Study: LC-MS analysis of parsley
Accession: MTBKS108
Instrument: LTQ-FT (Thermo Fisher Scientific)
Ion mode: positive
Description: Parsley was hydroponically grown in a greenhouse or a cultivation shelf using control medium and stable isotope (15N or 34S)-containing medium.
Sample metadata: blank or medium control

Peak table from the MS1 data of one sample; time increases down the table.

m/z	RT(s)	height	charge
673.2218	6043	4.3e4	-
1127.6368	6043	4.0e4	-
1125.8724	6043	3.4e4	-
642.5157	6043	3.3e4	1
700.5579	6043	2.6e4	-
481.7788	6043	2.2e4	-
480.4921	6043	2.2e4	-
653.5359	6043	2.1e4	-
614.4842	6045	6.5e4	1
502.6370	6045	4.6e4	-
1122.3608	6045	4.5e4	-
730.5681	6045	2.5e4	-
394.9310	6047	3.6e4	-
1382.1898	6047	3.3e4	-
460.7506	6047	2.9e4	-
425.3096	6047	2.7e4	-
345.2820	6047	2.1e4	-
628.4997	6047	2.1e4	1
614.3557	6049	6.2e4	-
552.9202	6049	5.3e4	-
502.6589	6049	3.6e4	-
614.3477	6049	3.1e4	-
614.3318	6051	7.9e4	-
552.9006	6051	7.2e4	-
691.1214	6051	6.6e4	-
789.8476	6051	4.0e4	-
921.4832	6051	2.9e4	-
584.4735	6053	2.8e4	-
336.3261	6053	2.7e4	-
570.4578	6057	8.7e4	1
552.8938	6057	5.6e4	-
644.5914	6057	3.8e4	-
575.4136	6057	2.8e4	-
702.5369	6057	2.6e4	1
598.4893	6060	5.4e4	1
789.8320	6060	3.8e4	-
921.4646	6060	2.4e4	-
552.8713	6062	3.5e4	-
502.6089	6062	2.6e4	-
336.3262	6062	2.6e4	-
